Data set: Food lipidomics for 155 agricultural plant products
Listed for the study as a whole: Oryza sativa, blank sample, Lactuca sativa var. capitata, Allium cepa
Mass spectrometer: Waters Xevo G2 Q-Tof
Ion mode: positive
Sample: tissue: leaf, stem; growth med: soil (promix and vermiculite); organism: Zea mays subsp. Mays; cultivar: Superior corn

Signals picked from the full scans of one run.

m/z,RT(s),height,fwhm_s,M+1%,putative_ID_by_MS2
584.420,193,2.1e4,9,-,
567.418,193,1.6e4,7,-,
279.158,193,1.4e4,8,14,
798.579,193,1.3e4,8,-,
167.034,193,9.6e3,7,-,
449.336,193,5.9e3,7,-,
429.239,193,3.1e3,7,-,
796.548,193,2.8e3,9,-,
181.123,193,2.7e3,9,-,
422.326,193,2.7e3,7,-,
209.084,193,2.6e3,8,-,
827.597,195,8.8e3,8,18,
371.315,197,1.6e4,14,24,
395.367,197,8.3e3,6,-,
593.460,197,7.4e3,12,-,
856.522,199,3.3e5,6,-,
858.525,199,7.1e4,6,-,
784.545,199,4.2e4,6,54,
617.440,201,4.2e4,6,43,
312.326,201,2.3e4,6,-,
774.552,201,4.1e3,17,-,
790.561,201,4.0e3,10,-,
772.543,201,2.9e3,8,-,
580.455,203,3.5e4,6,-,
850.591,203,1.4e4,10,48,
635.449,203,6.4e3,8,-,
425.802,203,5.5e3,12,15,
582.465,203,2.9e3,6,-,
840.540,203,2.5e3,16,-,
592.456,205,1.8e4,6,-,
798.561,205,4.4e3,10,67,
425.796,205,4.3e3,16,20,
338.341,206,1.9e5,8,27,
755.522,206,3.0e3,14,-,
969.558,208,2.9e3,14,-,
594.471,211,1.1e5,6,41,
859.540,211,6.1e4,10,-,
397.382,211,4.9e4,6,-,
413.798,211,4.3e3,12,-,
551.422,213,4.7e5,6,41,
568.425,213,7.6e4,8,-,
569.431,213,6.3e4,6,31,
419.314,213,5.0e4,10,31,
533.412,213,5.2e3,10,-,
740.521,215,2.7e4,10,45,
613.423,215,2.0e4,10,-,
724.488,215,1.4e4,6,-,
399.343,215,1.0e4,15,18,
627.475,215,6.6e3,10,-,
954.612,217,2.8e6,6,55,
786.532,217,4.8e3,8,30,
806.543,217,4.3e3,10,-,
778.536,219,5.1e5,7,50,C44H76NO8P [M+H]+
834.537,219,1.5e5,6,-,
833.517,219,1.1e4,7,-,
775.534,219,1.0e4,16,-,
760.510,221,3.8e5,7,46,
743.484,221,7.3e4,11,-,
876.558,221,1.8e4,6,-,
861.553,221,1.3e4,13,-,
588.461,223,4.5e4,8,39,
930.608,223,1.3e4,6,57,
803.545,223,6.0e3,10,-,
763.527,225,2.1e5,8,28,
745.496,225,9.3e4,8,-,C40H73O10P [M+H]+
573.484,225,6.4e4,8,-,
727.506,225,3.6e4,6,-,
790.541,225,4.8e3,12,-,
551.421,227,6.8e4,8,46,
568.425,227,3.1e4,8,53,
754.535,227,2.7e4,8,43,
788.539,227,2.1e4,15,-,
767.543,227,1.3e4,10,-,
790.548,227,1.0e4,12,46,
808.551,227,7.4e3,8,-,
959.629,227,6.8e3,15,-,
798.559,227,4.7e3,13,-,
961.581,227,3.6e3,10,-,
848.576,227,2.4e3,19,-,
147.932,227,2.3e3,41,-,
780.549,229,2.3e6,6,48,PC 36:5; C44H78NO8P [M+H]+
956.625,229,1.8e5,6,-,
852.556,229,1.3e5,8,-,PI 34:2; C43H79O13P [M+NH4]+
836.542,229,6.2e4,10,-,
742.534,229,1.8e4,12,48,
700.488,229,1.3e4,6,-,
838.587,229,1.3e4,13,-,
781.428,229,5.0e3,21,-,
730.531,231,2.8e4,15,48,
792.558,233,4.9e6,11,59,
613.480,233,1.8e5,7,-,
775.532,233,3.8e4,9,-,
714.548,233,2.9e4,11,-,
796.572,233,2.7e4,11,-,
335.257,233,1.4e4,7,-,
764.540,236,2.5e5,7,45,PG 34:2; C40H75O10P [M+NH4]+
747.513,236,5.6e4,7,47,
575.501,236,3.9e4,11,43,
702.502,236,3.3e4,9,-,
427.376,236,1.4e4,13,28,
863.568,236,7.1e3,9,-,
768.546,236,6.5e3,17,-,
447.345,236,4.4e3,11,-,
444.403,236,4.3e3,13,-,
878.569,236,3.3e3,11,-,
807.566,236,3.2e3,11,-,
932.625,238,7.2e5,7,53,
728.519,238,8.6e4,11,-,
769.551,238,7.0e3,13,-,
712.485,238,3.1e3,11,-,
756.550,240,2.5e6,9,47,C42H78NO8P [M+H]+
738.522,240,1.0e5,17,44,
810.567,240,1.1e4,13,-,
782.566,242,3.8e6,8,52,
958.640,242,1.4e5,8,-,
960.646,242,2.9e4,6,-,
744.549,242,2.0e4,10,36,
854.572,242,8.1e3,6,-,
840.615,244,8.9e3,9,-,
794.573,246,8.9e5,6,48,
714.503,246,2.1e5,6,47,PE 34:3; C39H72NO8P [M+H]+
724.517,246,1.6e4,6,-,
552.504,246,1.4e4,6,-,
704.519,248,9.5e4,9,-,
742.526,248,8.2e4,11,-,
766.556,248,5.0e4,6,-,
786.569,248,3.9e4,9,44,
732.549,248,1.6e4,9,-,
864.579,248,4.4e3,6,-,
688.497,248,3.8e3,11,-,
934.641,251,5.6e5,6,53,
730.533,251,2.9e4,11,42,
808.579,251,2.2e4,6,49,
880.588,251,8.0e3,8,-,
755.545,251,2.3e3,13,-,
759.856,253,1.3e4,6,-,
758.340,253,6.6e3,6,-,
759.785,253,4.5e3,6,-,
850.587,253,4.0e3,15,-,
758.566,255,4.2e6,8,52,PC 34:2; C42H80NO8P [M+H]+
816.619,255,1.2e4,10,-,
758.163,255,3.8e3,8,-,
850.604,255,3.1e3,11,-,
760.417,255,2.4e3,10,-,
792.573,257,6.0e3,10,63,
411.359,257,5.0e3,8,-,
773.580,257,3.6e3,10,-,
784.581,259,1.8e6,8,48,
716.519,259,1.0e6,8,44,PE 34:2; C39H74NO8P [M+H]+
770.574,259,1.4e5,8,51,
842.633,259,9.8e3,8,-,
788.588,259,8.7e3,14,-,
746.565,259,5.8e3,10,-,
781.568,259,2.9e3,16,-,
680.519,259,2.7e3,8,-,
796.589,261,3.4e5,8,52,
960.656,261,2.1e5,10,59,
577.514,261,6.3e3,14,-,
706.535,263,1.9e4,8,46,
951.580,263,1.0e4,6,-,
986.669,263,4.6e3,8,-,
965.617,263,4.1e3,10,59,
742.535,265,9.8e4,8,50,PE 36:3; C41H76NO8P [M+H]+
810.598,265,8.0e4,8,51,PC 38:4; C46H84NO8P [M+H]+
734.566,265,7.1e4,8,45,
413.377,265,6.6e4,8,-,
826.592,265,1.1e4,8,47,
792.559,265,4.5e3,10,-,
923.509,265,3.6e3,21,-,
806.557,265,2.5e3,12,-,
936.658,267,1.6e5,8,56,
732.551,267,1.9e4,12,44,
760.582,269,1.6e6,8,46,C42H82NO8P [M+H]+
910.539,269,3.2e3,10,-,
772.587,271,1.4e5,15,50,C43H82NO8P [M+H]+
430.379,271,5.5e4,6,41,
429.372,271,2.3e4,6,-,
730.534,271,9.7e3,8,-,
925.527,271,7.5e3,8,-,
927.532,271,2.4e3,8,42,
593.512,273,4.2e3,8,-,
962.674,275,9.8e4,12,65,
967.629,275,6.0e3,8,-,
907.518,277,7.7e5,8,73,
798.606,277,9.1e4,10,51,
988.690,277,1.6e4,6,63,
906.509,277,1.6e4,8,-,
569.429,277,2.9e3,10,34,
839.631,277,2.9e3,6,-,
786.597,279,4.7e5,12,50,PC 36:2; C44H84NO8P [M+H]+
770.611,281,3.9e5,6,52,C44H84NO9+
812.613,281,1.2e5,10,52,PC 38:3; C46H86NO8P [M+H]+
608.559,281,6.8e3,6,-,
896.668,281,5.5e3,12,39,
754.608,281,4.8e3,12,-,
632.523,283,1.5e5,8,45,DG 36:5; C39H66O5 [M+NH4]+
744.551,283,3.7e4,8,-,
792.586,283,6.6e3,8,-,
673.547,283,5.1e3,8,-,
802.641,285,8.0e3,12,-,
734.606,287,4.6e3,8,-,
582.509,287,3.3e3,8,-,
774.605,290,4.2e4,8,48,
537.533,290,3.4e4,6,-,
964.687,292,1.1e4,8,-,
749.620,292,9.8e3,12,51,
762.597,292,8.1e3,10,58,
906.572,292,3.4e3,12,-,
969.647,292,3.3e3,8,-,
816.567,292,3.2e3,14,34,
825.676,292,2.6e3,8,-,
784.651,294,6.7e4,10,49,
908.522,294,1.7e4,10,51,
782.645,294,4.9e3,8,-,
783.646,294,4.1e3,6,-,
766.612,294,2.3e3,8,-,
800.623,296,3.2e4,12,49,
608.522,297,3.0e5,8,43,
788.612,297,1.1e5,8,51,PC 36:1; C44H86NO8P [M+H]+
591.496,297,9.9e3,8,42,
791.631,297,2.8e3,8,-,
783.565,297,2.5e3,18,-,
634.538,299,3.6e5,9,45,
816.652,299,2.5e5,8,55,
654.601,299,9.3e3,8,-,
842.666,299,4.5e3,10,-,
573.486,299,2.5e3,9,-,
675.564,301,1.3e4,7,-,
639.494,301,7.4e3,7,-,
990.705,301,5.4e3,6,-,
655.466,301,5.2e3,7,50,
896.668,303,3.3e3,9,-,
826.628,303,3.0e3,11,-,
451.355,305,1.0e4,9,-,
778.630,305,7.5e3,9,-,
891.522,305,7.4e3,7,67,
481.496,305,6.7e3,5,48,
503.408,305,5.3e3,5,-,
599.502,305,4.6e3,9,-,
419.312,305,3.4e3,24,35,
814.628,307,3.8e4,12,51,PC 38:2; C46H88NO8P [M+H]+
798.642,308,2.8e5,7,52,C46H88NO9+
780.632,308,2.4e4,8,56,
820.624,308,1.2e4,7,48,
836.597,308,3.0e3,7,-,
841.658,308,2.6e3,23,-,
147.931,308,2.3e3,94,-,
772.582,312,1.5e4,7,39,
118.087,312,8.3e3,44,-,
663.451,314,3.3e4,8,43,
680.476,314,3.0e4,8,-,C42H67NO4P+
831.673,314,1.0e4,8,-,
721.502,314,8.1e3,8,-,
903.562,314,5.1e3,10,48,
610.539,316,4.9e5,8,40,DG 34:2; C37H68O5 [M+NH4]+
615.494,316,1.8e4,8,41,
631.468,316,1.1e4,8,45,
313.273,316,9.8e3,10,-,
844.604,316,8.5e3,13,52,
593.509,316,8.4e3,8,-,
784.656,318,2.4e4,6,56,
575.501,318,1.5e4,8,36,
802.636,318,6.3e3,8,-,
636.554,320,1.3e5,8,47,DG 36:3; C39H70O5 [M+NH4]+
885.548,320,5.4e4,8,57,
566.568,320,9.9e3,6,-,
840.647,320,7.3e3,10,-,
812.652,322,3.9e3,5,-,
654.602,322,3.7e3,13,50,
952.592,322,2.6e3,16,49,
893.538,325,1.8e6,10,71,
894.691,325,7.0e3,6,-,
892.531,326,2.1e5,8,-,
937.529,326,8.9e3,14,79,
891.522,326,5.5e3,7,-,
844.683,328,2.2e5,7,55,C48H93NO10 [M+H]+
907.518,328,1.5e4,7,79,
552.432,328,9.8e3,12,55,
816.639,328,2.6e3,11,-,
1018.738,330,3.3e4,12,-,
586.541,330,1.1e4,5,-,C35H72NO5+
624.558,330,9.4e3,5,-,
1020.742,330,6.5e3,9,-,
844.581,330,2.3e3,16,-,
656.618,333,1.7e4,6,40,
481.498,333,1.3e4,6,-,
498.523,333,9.6e3,8,-,
626.581,333,2.3e3,11,-,
612.555,335,8.8e4,6,37,DG 34:1; C37H70O5 [M+NH4]+
854.662,335,5.4e3,5,48,
617.512,335,5.1e3,5,-,
392.285,335,2.2e3,47,-,
842.662,337,6.8e4,9,60,PC 40:2; C48H92NO8P [M+H]+
784.658,339,1.1e5,8,61,
826.675,339,1.1e5,8,54,
749.621,339,3.9e4,8,58,
767.634,339,9.7e3,5,-,
846.701,339,7.4e3,9,50,
875.528,339,6.5e3,8,50,
874.531,339,3.5e3,11,-,
800.615,340,4.4e4,10,51,PE 40:2; C45H86NO8P [M+H]+
974.731,340,5.5e3,13,-,
1019.777,340,4.2e3,6,-,
748.613,340,3.7e3,9,-,
840.664,340,2.4e3,9,61,
858.701,343,1.0e4,9,-,
872.632,343,8.8e3,21,64,
893.541,345,8.6e4,8,69,
638.571,345,6.1e4,10,46,DG 36:2; C39H72O5 [M+NH4]+
1032.753,345,3.2e3,4,54,
892.535,346,1.2e4,11,-,
481.498,348,8.1e3,8,30,
664.586,348,7.2e3,9,45,
463.487,348,3.6e3,6,33,
956.714,348,2.4e3,8,59,
640.622,349,5.8e4,6,48,
593.597,349,6.8e3,6,38,
662.603,349,4.1e3,4,-,
868.678,350,3.8e4,9,53,PC 42:3; C50H94NO8P [M+H]+
859.641,352,3.8e3,5,-,
854.688,353,3.2e4,8,62,
682.633,353,1.3e4,6,-,
816.652,353,9.7e3,7,33,
978.750,353,3.9e3,6,53,
841.695,353,2.4e3,8,-,
826.631,354,1.9e4,12,48,PE 42:3; C47H88NO8P [M+H]+
1044.767,354,7.1e3,8,46,
995.777,354,5.2e3,8,-,
872.716,356,3.9e4,12,60,C50H97NO10 [M+H]+
844.677,356,1.4e4,10,53,PC 40:1; C48H94NO8P [M+H]+
814.630,356,1.1e4,10,58,PE 41:2; C46H88NO8P [M+H]+
1051.719,356,4.3e3,11,-,
1046.768,358,3.0e4,6,61,DGDG 42:2; C57H104O15 [M+NH4]+
784.659,360,1.2e4,9,60,
842.681,360,1.1e4,8,61,
1073.699,362,4.6e3,13,68,
1026.771,362,3.4e3,8,-,
149.930,362,3.0e3,24,-,
1052.774,363,2.5e5,8,70,
1057.727,363,1.2e4,11,88,
1093.802,363,5.6e3,6,-,
566.556,363,2.6e3,11,-,
684.649,365,4.2e4,7,-,
517.294,365,1.7e4,7,32,
831.686,365,1.7e4,15,-,
640.584,367,7.6e3,9,50,
882.690,367,7.3e3,12,41,
870.691,369,1.5e5,10,57,PC 42:2; C50H96NO8P [M+H]+
798.639,369,2.0e4,10,54,
828.643,371,1.2e5,8,53,PE 42:2; C47H90NO8P [M+H]+
856.697,371,9.6e4,8,59,
1046.783,371,3.3e4,8,62,
1072.796,373,2.2e4,8,75,
782.641,375,6.9e4,10,57,
747.606,375,2.1e4,16,51,
819.685,375,1.5e4,10,-,
765.620,375,7.9e3,8,-,
1002.766,375,7.3e3,8,-,
871.570,377,1.9e6,10,60,
893.549,377,3.5e3,8,-,
1054.785,379,3.0e4,12,65,
568.428,379,3.2e3,18,-,
870.575,379,2.7e3,12,-,
593.272,379,2.4e3,10,-,
668.652,381,9.0e4,8,47,
896.710,381,9.0e3,10,-,
844.696,381,8.0e3,10,37,
897.701,381,5.7e3,14,-,
698.665,381,3.4e3,8,-,
832.700,384,1.5e5,10,58,Sitoindoside I; C51H90O7 [M+NH4]+
1022.782,384,3.3e4,6,69,
569.432,384,1.0e4,16,31,
854.660,384,6.9e3,14,52,
401.289,384,3.1e3,10,-,
1048.799,386,1.1e5,8,68,C61H110NO12+
884.712,386,2.8e4,12,52,
842.661,386,1.8e4,8,52,
1053.757,386,5.2e3,10,-,
768.663,388,4.0e5,10,60,C53H86NO2+
872.706,388,3.1e4,10,52,
857.535,388,2.2e4,12,56,
751.631,388,5.9e3,10,-,
714.504,388,3.8e3,59,-,
900.754,388,2.5e3,6,-,
766.647,390,4.7e4,8,61,
858.714,390,2.8e4,9,56,
1074.807,390,1.6e4,8,71,
620.571,390,5.8e3,8,-,
831.667,390,4.6e3,11,-,
690.505,390,3.8e3,60,-,
1030.786,393,1.8e4,5,61,C61H108NO11+
713.683,395,3.9e3,9,-,
648.606,396,7.4e4,6,50,
682.668,396,6.3e3,8,-,
1172.872,396,3.7e3,9,83,
740.481,396,3.6e3,6,-,
1056.807,398,7.8e3,6,-,
1024.797,399,1.1e5,8,65,C59H110NO12+
898.722,399,3.8e4,11,55,PC 44:2; C52H100NO8P [M+H]+
553.439,399,8.9e3,20,43,
